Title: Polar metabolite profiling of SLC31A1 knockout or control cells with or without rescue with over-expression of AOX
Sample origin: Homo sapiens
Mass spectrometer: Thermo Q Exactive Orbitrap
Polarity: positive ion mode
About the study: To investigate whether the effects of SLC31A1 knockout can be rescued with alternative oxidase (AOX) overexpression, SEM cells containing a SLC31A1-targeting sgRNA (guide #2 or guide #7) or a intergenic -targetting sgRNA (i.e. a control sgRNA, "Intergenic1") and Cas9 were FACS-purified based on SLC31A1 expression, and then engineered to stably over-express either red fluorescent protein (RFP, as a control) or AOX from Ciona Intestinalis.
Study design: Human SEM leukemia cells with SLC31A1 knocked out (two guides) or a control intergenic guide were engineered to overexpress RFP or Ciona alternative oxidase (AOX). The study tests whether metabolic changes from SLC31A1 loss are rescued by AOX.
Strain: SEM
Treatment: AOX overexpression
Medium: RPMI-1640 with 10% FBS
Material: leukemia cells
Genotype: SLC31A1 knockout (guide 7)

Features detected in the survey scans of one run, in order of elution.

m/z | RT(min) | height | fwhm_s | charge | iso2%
785.582 | 4.35 | 3.1e4 | 12 | - | -
442.036 | 4.38 | 1.5e5 | 27 | - | -
546.030 | 4.38 | 5.0e4 | 83 | - | -
724.523 | 4.38 | 4.4e4 | 25 | - | -
196.126 | 4.38 | 3.5e4 | 16 | - | -
153.091 | 4.38 | 3.4e4 | 30 | - | -
164.118 | 4.38 | 2.9e4 | 10 | - | -
745.553 | 4.38 | 2.9e4 | 13 | - | -
108.068 | 4.38 | 2.5e4 | 13 | - | -
148.067 | 4.38 | 2.5e4 | 12 | - | -
212.103 | 4.40 | 3.2e5 | 18 | 1 | -
185.085 | 4.40 | 4.4e4 | 16 | - | -
415.037 | 4.40 | 3.9e4 | 28 | - | -
834.596 | 4.40 | 3.7e4 | 10 | - | -
158.118 | 4.43 | 1.1e5 | 19 | - | -
174.057 | 4.43 | 5.0e4 | 35 | - | -
343.152 | 4.43 | 3.8e4 | 18 | - | -
311.185 | 4.43 | 3.3e4 | 22 | - | -
277.200 | 4.43 | 2.9e4 | 12 | - | -
193.159 | 4.45 | 3.8e4 | 24 | - | -
159.113 | 4.45 | 3.5e4 | 21 | - | -
178.050 | 4.45 | 3.2e4 | 13 | - | -
290.269 | 4.45 | 3.1e4 | 30 | - | -
187.181 | 4.48 | 1.7e5 | 18 | - | -
704.572 | 4.48 | 5.3e4 | 34 | - | -
202.180 | 4.48 | 3.9e4 | 24 | - | -
116.071 | 4.50 | 3.4e4 | 13 | - | -
252.098 | 4.50 | 2.7e4 | 28 | - | -
160.097 | 4.50 | 2.4e4 | 12 | - | -
256.129 | 4.50 | 2.3e4 | 16 | - | -
193.143 | 4.52 | 4.5e4 | 100 | - | -
262.092 | 4.55 | 2.1e5 | 24 | 1 | -
230.113 | 4.55 | 1.0e5 | 32 | - | -
349.067 | 4.55 | 4.2e4 | 31 | - | -
250.138 | 4.55 | 3.5e4 | 24 | - | -
344.226 | 4.55 | 3.5e4 | 22 | - | -
142.123 | 4.55 | 3.2e4 | 7 | - | -
188.128 | 4.55 | 3.0e4 | 22 | - | -
283.038 | 4.57 | 3.7e4 | 10 | - | -
100.076 | 4.57 | 2.4e4 | 24 | - | -
